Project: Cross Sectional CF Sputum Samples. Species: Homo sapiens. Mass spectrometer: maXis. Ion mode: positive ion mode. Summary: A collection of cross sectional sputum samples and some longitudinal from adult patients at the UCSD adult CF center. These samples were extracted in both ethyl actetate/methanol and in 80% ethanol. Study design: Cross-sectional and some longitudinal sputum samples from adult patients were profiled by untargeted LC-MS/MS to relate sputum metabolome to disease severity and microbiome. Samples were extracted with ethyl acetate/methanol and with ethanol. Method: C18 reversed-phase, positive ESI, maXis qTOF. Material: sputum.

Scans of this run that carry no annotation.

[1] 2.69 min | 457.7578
m/z (Th);Height
98.0606;77
126.0551;100
167.1169;73
195.1119;55
244.1293;98
283.1786;68
312.1805;54
360.7045;73
380.2280;83
409.7303;63

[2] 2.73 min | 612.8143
m/z (Th);Height
127.0871;65
155.0811;34
213.1218;25
254.1667;19
347.1533;21
369.2169;19
466.2755;72
507.2425;18
535.7833;22
612.8127;100

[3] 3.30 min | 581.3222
m/z (Th);Height
116.0704;18
148.0608;21
216.1009;21
279.1331;100
309.6912;27
310.1897;23
360.1089;25
394.2236;19
410.1777;18
503.2434;18

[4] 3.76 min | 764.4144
m/z (Th);Height
153.0731;13
197.1392;13
211.1426;15
251.9705;15
367.6731;13
536.7804;17
615.3260;14
650.3759;19
661.3501;14
764.4146;100

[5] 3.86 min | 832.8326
m/z (Th);Height
97.9177;12
171.0413;11
209.0850;11
229.1093;12
229.1538;100
230.1577;17
230.1999;11
369.2221;11
630.7722;13
699.2314;12

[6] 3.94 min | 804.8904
m/z (Th);Height
132.1079;17
154.8517;18
229.1538;44
230.1579;30
279.1318;100
349.7159;19
538.6845;18
561.1811;18
583.3057;22
651.5967;18

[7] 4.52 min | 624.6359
m/z (Th);Height
86.0970;11
143.1160;13
187.1442;100
188.1476;13
215.1391;27
216.1393;12
284.1968;11
286.1383;20
357.1783;11
622.0286;15

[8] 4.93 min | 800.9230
m/z (Th);Height
169.1370;13
229.1533;100
230.1564;16
231.1636;19
342.2473;16
373.1459;27
458.2361;10
486.2333;22
487.2414;14
683.3617;16

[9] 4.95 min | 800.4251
m/z (Th);Height
169.1334;8
229.1540;100
230.1619;19
373.1513;14
458.2376;23
459.2349;8
486.2328;12
650.3385;8
682.3499;13
683.3530;9

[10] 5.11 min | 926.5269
m/z (Th);Height
47.9297;13
218.1526;11
247.1031;13
442.3120;14
456.9639;13
726.9846;14
745.0295;13
922.0037;100
923.0109;73
924.0223;18

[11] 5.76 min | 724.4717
m/z (Th);Height
142.1225;13
169.1358;13
173.1380;14
204.2157;12
260.1582;11
300.1884;11
437.1945;100
438.1937;22
535.7629;11
688.9364;13

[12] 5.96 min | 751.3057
m/z (Th);Height
184.0716;20
209.1456;10
266.9873;10
337.1046;14
426.0177;9
437.1935;100
437.2761;11
438.1999;30
470.1678;9
544.8196;11

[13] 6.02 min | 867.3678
m/z (Th);Height
173.0752;9
202.1415;10
325.8613;9
337.0952;9
437.1877;26
438.1887;9
453.1668;100
453.2719;9
454.1653;58
455.1675;31

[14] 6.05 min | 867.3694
m/z (Th);Height
120.0859;3
175.0553;3
184.0744;4
275.0638;4
279.1805;3
437.1923;10
453.1664;100
453.2187;7
454.1668;18
455.1706;13

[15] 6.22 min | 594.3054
m/z (Th);Height
108.0684;7
142.9391;12
170.0470;8
195.1318;11
306.9352;8
311.1253;100
311.1658;13
312.1250;11
329.1241;13
437.1816;17

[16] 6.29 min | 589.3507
m/z (Th);Height
120.9551;54
138.9715;16
162.0780;14
172.9411;18
178.1355;19
289.1423;100
290.1445;67
341.1330;17
359.1397;29
437.1960;15

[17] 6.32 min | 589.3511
m/z (Th);Height
120.9565;52
172.9385;16
190.9548;28
224.7792;18
289.1425;100
290.1477;19
291.1355;24
341.1270;21
359.1405;16
449.1911;15

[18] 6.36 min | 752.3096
m/z (Th);Height
155.0669;9
184.0697;26
185.0738;10
304.1174;10
311.1215;11
337.1026;100
437.1928;66
438.1949;35
439.1997;14
631.1072;10

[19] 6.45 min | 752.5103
m/z (Th);Height
140.0706;14
184.0735;22
185.0760;14
302.3175;16
337.1044;37
338.2993;47
339.3066;34
437.1933;100
438.1969;56
439.2086;21

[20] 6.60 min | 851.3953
m/z (Th);Height
186.0404;6
200.1342;7
435.1768;7
437.1934;100
438.1973;18
439.1943;25
459.2501;7
518.3245;15
551.0549;7
657.1442;8

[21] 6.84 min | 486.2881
m/z (Th);Height
80.9480;10
98.9858;15
104.1088;8
109.1050;13
155.0102;19
157.0138;8
257.2472;10
313.2740;100
314.2738;32
483.3656;9

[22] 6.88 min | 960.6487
m/z (Th);Height
480.3451;5
482.2624;9
504.3456;5
518.3304;5
522.3558;100
523.3596;31
523.4042;4
524.3592;13
544.3309;27
545.3276;5

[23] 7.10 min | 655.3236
m/z (Th);Height
115.0554;12
142.9389;14
177.1263;12
227.1968;12
339.1534;100
339.1995;15
340.1584;24
341.1635;26
513.2151;13
537.1398;13

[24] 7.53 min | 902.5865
m/z (Th);Height
142.0229;13
185.0735;14
231.1025;12
466.3296;100
467.3343;28
510.2921;12
627.5421;17
628.5389;15
754.5306;25
789.6170;13

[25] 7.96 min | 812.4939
m/z (Th);Height
97.0992;11
168.0671;12
184.0733;100
185.0764;14
411.2574;11
628.5400;12
695.4612;13
696.0403;10
754.5342;29
755.5441;11

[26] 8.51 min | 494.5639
m/z (Th);Height
110.9307;10
125.0041;10
140.0729;19
142.0253;10
184.0852;9
307.1118;11
363.1680;17
364.1744;11
441.2332;17
494.5659;100

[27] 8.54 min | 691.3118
m/z (Th);Height
155.1238;6
164.1193;6
184.0734;37
247.2000;6
287.1351;5
337.1100;12
337.1793;6
614.2821;6
673.3359;6
691.3093;100

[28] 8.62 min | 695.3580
m/z (Th);Height
107.0459;20
184.0730;100
415.2708;18
524.8954;17
553.2573;21
581.2395;78
582.2519;34
637.3069;28
659.2936;24
692.3244;18

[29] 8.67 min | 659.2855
m/z (Th);Height
199.0528;12
252.0619;10
317.8974;11
337.0149;14
349.2807;10
392.8551;13
393.0876;10
583.2375;20
638.3038;18
659.2834;100

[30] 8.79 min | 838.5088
m/z (Th);Height
86.0952;11
146.9811;18
184.0715;100
490.3714;12
721.4717;18
754.5434;19
780.5505;32
781.5492;14
806.5426;12
838.5101;19

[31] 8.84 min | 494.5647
m/z (Th);Height
59.9161;8
112.0495;8
112.0916;7
184.0708;11
242.2833;8
283.2610;8
290.2662;6
297.8543;8
448.0162;6
494.5657;100

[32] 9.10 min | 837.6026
m/z (Th);Height
146.9818;14
184.0733;100
267.2567;8
597.4896;10
631.5580;9
651.4985;13
721.4780;16
780.5499;16
781.5543;15
834.6600;9

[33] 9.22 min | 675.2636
m/z (Th);Height
104.1087;14
162.0452;12
184.0728;31
305.3005;12
319.1109;11
407.1366;33
409.1236;15
599.2146;25
655.2833;21
675.2640;100

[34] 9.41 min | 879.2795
m/z (Th);Height
184.0729;63
284.0010;16
305.9785;13
471.1056;100
472.1034;22
473.1035;43
474.1046;19
475.0927;14
604.5452;15
876.6673;11

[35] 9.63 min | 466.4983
m/z (Th);Height
123.1156;15
131.0841;13
132.0989;19
162.9958;14
214.2159;17
234.0711;15
270.2731;21
285.1650;15
381.1437;13
466.5001;100

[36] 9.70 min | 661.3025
m/z (Th);Height
187.1511;13
215.1448;17
271.2042;14
279.1276;13
391.2220;12
490.3063;14
621.3173;16
643.2916;100
644.2897;47
659.2632;14

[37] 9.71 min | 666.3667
m/z (Th);Height
213.1598;15
223.0512;20
271.2148;12
279.1136;26
335.1747;24
453.1183;18
509.1838;37
565.2491;19
621.3057;100
622.3109;38

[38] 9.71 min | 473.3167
m/z (Th);Height
91.1198;10
223.0776;9
249.0656;59
270.0133;10
275.9152;9
305.1297;81
306.1335;18
361.1909;100
362.1937;21
417.2492;23

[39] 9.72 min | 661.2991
m/z (Th);Height
77.0522;13
178.0932;14
189.1073;22
190.1060;29
229.1034;14
297.2645;16
341.1552;15
509.1698;16
643.2927;100
644.2939;25

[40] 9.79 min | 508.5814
m/z (Th);Height
115.0747;11
231.9530;9
254.2575;14
255.1617;12
256.9144;12
283.1779;11
492.5490;11
495.5591;10
506.5785;16
508.5813;100

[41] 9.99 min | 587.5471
m/z (Th);Height
90.9794;14
111.0815;13
201.1085;15
210.9520;15
227.1369;14
383.1057;14
400.1984;16
404.3969;16
417.3474;15
587.5461;100

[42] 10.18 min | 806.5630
m/z (Th);Height
116.0855;32
146.9838;63
184.0742;100
604.5884;36
621.4924;50
623.5044;86
625.5258;39
748.5170;33
749.5146;39
806.5613;82

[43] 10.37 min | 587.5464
m/z (Th);Height
87.0446;14
142.8983;13
154.9849;14
158.9448;15
268.1573;15
284.1512;15
350.8163;13
351.1440;16
415.8411;14
587.5405;100

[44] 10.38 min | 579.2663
m/z (Th);Height
108.0558;14
112.0640;13
142.9360;50
164.9203;100
166.9173;16
225.1186;13
250.1935;16
276.0732;14
385.2673;14
511.2793;16

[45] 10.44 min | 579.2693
m/z (Th);Height
142.9398;100
147.1165;19
158.8276;18
164.9228;79
176.0698;18
245.9487;20
282.2853;19
388.0205;21
393.2066;21
414.3844;20

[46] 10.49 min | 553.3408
m/z (Th);Height
129.1633;17
142.9381;63
244.2864;19
284.2859;17
441.2091;61
497.2745;100
498.2809;25
515.2924;18
550.6281;25
551.6271;43

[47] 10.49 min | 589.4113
m/z (Th);Height
133.0956;17
155.0694;17
162.0529;17
197.0751;13
221.0721;14
226.9542;14
349.2067;13
368.7871;15
587.5499;100
587.6697;16

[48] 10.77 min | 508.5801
m/z (Th);Height
80.9570;3
135.0143;3
142.9380;4
242.2993;3
252.8711;3
256.2971;3
464.9975;3
505.2087;3
507.0289;3
508.5815;100

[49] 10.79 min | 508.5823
m/z (Th);Height
90.9777;4
109.1002;4
135.0025;4
138.9086;4
142.9390;14
257.3006;4
270.3104;8
317.1401;4
453.6773;5
508.5819;100

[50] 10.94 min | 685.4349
m/z (Th);Height
147.0079;9
158.9677;10
176.0640;8
197.0304;8
206.9049;14
218.9191;12
282.0513;10
298.9739;8
310.9992;8
685.4348;100

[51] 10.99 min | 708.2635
m/z (Th);Height
638.2626;17
663.4544;17
664.5582;23
667.2352;100
668.2367;94
668.2943;20
669.2323;80
670.2336;21
685.2441;20
708.2672;95

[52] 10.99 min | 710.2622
m/z (Th);Height
607.3920;12
654.2010;13
667.2350;100
668.2355;39
669.2336;63
670.2388;20
671.2321;13
685.2438;26
687.2342;22
708.2571;19

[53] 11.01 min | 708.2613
m/z (Th);Height
229.9644;7
230.9844;7
243.9442;9
663.4452;9
667.2365;100
668.2366;34
669.2358;49
670.2341;20
685.2439;16
708.2590;67

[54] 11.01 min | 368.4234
m/z (Th);Height
104.0091;8
128.9575;8
149.0828;7
221.9799;9
231.1174;8
233.0465;7
246.1692;8
271.1671;7
324.3341;7
368.4216;100

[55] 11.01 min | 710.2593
m/z (Th);Height
216.9178;9
333.1898;8
481.0875;8
651.2059;12
667.2385;100
668.2388;49
669.2314;33
670.2358;19
671.2099;9
685.2488;12

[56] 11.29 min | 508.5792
m/z (Th);Height
80.9463;6
90.9758;11
162.0556;6
176.0621;6
230.9974;6
254.2449;8
254.2776;6
256.9750;7
264.2630;6
508.5824;100

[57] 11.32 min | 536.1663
m/z (Th);Height
149.0410;27
176.0619;32
225.0472;28
281.2903;23
285.0267;33
299.0620;100
300.0591;43
301.0565;25
344.9760;27
415.0371;30

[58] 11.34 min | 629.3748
m/z (Th);Height
107.0872;10
148.0029;11
166.8842;10
212.0047;10
212.8131;11
255.2381;10
286.8395;10
497.2930;12
571.4334;10
629.3765;100

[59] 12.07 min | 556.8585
m/z (Th);Height
135.0004;50
158.9626;79
208.8960;52
216.9266;56
225.0480;45
226.9591;87
298.3081;45
311.2883;43
508.5466;100
509.5508;97

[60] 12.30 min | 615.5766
m/z (Th);Height
176.0673;29
239.0965;31
286.0309;21
287.0063;24
301.0583;25
356.0654;37
357.0660;37
358.0710;28
420.9939;30
615.5792;100

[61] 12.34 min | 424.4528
m/z (Th);Height
107.9695;7
138.1039;7
218.9143;8
242.2783;7
256.2592;13
256.3030;8
257.1313;8
293.0951;8
384.8556;7
424.4525;100

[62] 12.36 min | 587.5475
m/z (Th);Height
132.9890;7
147.0152;10
226.9502;10
265.0323;7
332.1465;7
345.2506;7
368.1423;7
381.8850;7
585.5890;9
587.5460;100

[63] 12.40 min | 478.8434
m/z (Th);Height
102.0903;55
176.0637;96
209.9803;67
216.9255;65
218.9215;100
226.9505;59
256.2636;98
400.0396;64
430.2918;60
476.2873;82

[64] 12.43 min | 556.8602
m/z (Th);Height
147.0128;37
162.9907;37
170.0654;43
211.0215;37
216.9215;100
226.9523;79
233.0320;37
311.2951;60
317.8909;40
554.5518;50

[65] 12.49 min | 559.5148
m/z (Th);Height
90.9772;13
148.9353;11
158.9980;11
216.9201;14
218.9211;16
228.9985;13
233.0327;12
295.9041;11
425.0504;12
559.5175;100

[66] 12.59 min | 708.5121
m/z (Th);Height
495.2626;35
551.3296;66
552.3275;19
607.3884;100
607.5070;12
608.3932;30
609.3923;17
663.4551;67
664.4567;24
665.4672;13

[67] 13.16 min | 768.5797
m/z (Th);Height
86.0953;16
146.9850;24
184.0735;100
185.0774;14
195.0029;21
226.9500;32
362.9199;25
577.5109;16
766.5674;14
768.5827;21

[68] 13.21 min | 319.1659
m/z (Th);Height
107.0581;8
212.1051;10
213.1140;36
215.0995;13
216.1255;9
236.1092;12
237.1124;28
238.1059;27
278.1361;26
319.1655;100

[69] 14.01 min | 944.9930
m/z (Th);Height
153.0621;68
219.0607;78
273.0826;61
351.9011;66
685.5799;80
715.8410;100
727.6811;86
733.7534;78
812.6885;72
873.9965;88
